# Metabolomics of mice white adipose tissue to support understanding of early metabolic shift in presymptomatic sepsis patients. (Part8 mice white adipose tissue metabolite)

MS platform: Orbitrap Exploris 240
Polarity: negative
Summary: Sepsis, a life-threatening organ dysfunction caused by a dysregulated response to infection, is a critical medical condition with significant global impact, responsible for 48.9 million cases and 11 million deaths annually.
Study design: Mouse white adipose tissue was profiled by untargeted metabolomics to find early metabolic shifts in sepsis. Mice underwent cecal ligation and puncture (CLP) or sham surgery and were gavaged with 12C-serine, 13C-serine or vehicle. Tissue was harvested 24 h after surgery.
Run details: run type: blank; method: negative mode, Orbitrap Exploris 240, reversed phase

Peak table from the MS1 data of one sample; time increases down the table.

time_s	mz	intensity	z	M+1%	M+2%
523	386.858	3.0e4	-	-	-
523	180.919	2.7e4	-	-	-
523	468.816	2.4e4	-	-	-
524	214.867	1.2e5	-	-	-
524	102.934	7.9e4	-	-	-
524	165.933	4.9e4	-	-	-
524	221.842	4.2e4	-	-	-
524	237.873	3.8e4	-	-	-
524	616.769	3.8e4	-	-	-
524	496.790	3.8e4	-	-	-
524	213.873	9.2e4	-	-	-
524	497.850	5.0e4	-	-	-
524	269.877	4.9e4	-	-	-
524	355.849	3.2e4	-	-	-
524	176.949	3.1e4	-	-	-
525	536.805	6.6e4	-	-	-
525	190.888	4.8e4	-	-	-
525	330.899	3.0e4	-	-	-
525	320.834	2.9e4	-	-	-
525	179.903	2.7e4	-	-	-
525	136.906	2.5e4	-	-	-
526	470.838	7.7e4	-	-	-
526	289.895	5.0e4	-	-	-
526	127.942	3.8e4	-	-	-
526	318.891	2.5e4	-	-	-
526	117.000	2.7e4	-	-	-
527	248.922	5.1e4	-	-	-
527	305.870	4.3e4	-	-	-
527	204.897	3.8e4	-	-	-
527	401.958	3.4e4	-	-	-
528	92.920	1.1e5	-	-	-
528	544.204	9.5e4	-	-	-
528	542.247	9.5e4	-	-	-
528	614.187	6.9e4	-	-	-
528	175.942	6.8e4	-	-	-
528	573.218	5.9e4	-	-	-
528	330.886	5.2e4	-	-	-
528	186.934	5.0e4	-	-	-
528	633.226	4.5e4	-	-	-
528	344.865	3.7e4	-	-	-
528	174.926	3.7e4	-	-	-
528	376.891	1.2e5	-	-	-
528	793.136	1.1e5	1	58	41
528	496.284	9.9e4	-	-	-
528	935.513	9.3e4	-	-	-
528	692.204	8.7e4	-	-	-
528	687.194	8.0e4	-	-	-
528	495.267	7.9e4	-	-	-
528	945.522	7.6e4	-	-	-
528	442.166	7.5e4	-	-	-
528	551.198	6.7e4	-	-	-
528	470.198	6.6e4	-	-	-
528	615.194	6.6e4	-	-	-
528	540.165	6.5e4	-	-	-
528	755.181	6.2e4	-	-	-
528	353.200	5.8e4	-	-	-
528	186.114	5.7e4	-	-	-
528	669.161	5.5e4	-	-	-
528	203.074	5.5e4	-	-	-
528	189.940	5.2e4	-	-	-
528	839.140	5.1e4	-	-	-
528	554.196	4.8e4	-	-	-
528	231.924	4.7e4	-	-	-
528	126.905	3.9e4	-	-	-
528	187.098	3.8e4	-	-	-
528	147.942	3.7e4	-	-	-
529	469.264	1.1e5	-	-	-
529	203.087	1.0e5	-	-	-
529	569.306	9.9e4	-	-	-
529	229.937	9.7e4	-	-	-
529	598.240	9.6e4	-	-	-
529	574.145	9.4e4	-	-	-
529	217.952	9.4e4	-	-	-
529	572.147	8.7e4	-	-	-
529	655.166	8.1e4	1	58	-
529	494.229	7.9e4	-	-	-
529	647.132	7.6e4	-	-	-
529	555.196	6.9e4	-	-	-
529	574.224	6.9e4	-	-	-
529	611.156	6.4e4	-	-	-
529	118.993	5.4e4	-	-	-
529	582.180	5.3e4	-	-	-
529	553.876	5.3e4	-	-	-
529	537.251	5.3e4	-	-	-
529	562.180	5.3e4	-	-	-
529	829.184	5.0e4	-	-	-
529	285.940	4.8e4	-	-	-
529	524.209	4.4e4	-	-	-
529	131.944	3.5e4	-	-	-
529	357.911	3.4e4	-	-	-
529	376.927	3.1e4	-	-	-
530	677.239	9.1e4	-	-	-
530	102.934	8.9e4	-	-	-
530	683.255	7.1e4	-	-	-
530	557.197	6.5e4	-	-	-
530	649.132	6.3e4	-	-	-
530	561.174	6.2e4	-	-	-
530	101.981	5.5e4	-	-	-
530	293.178	5.2e4	-	-	-
530	142.944	4.0e4	-	-	-
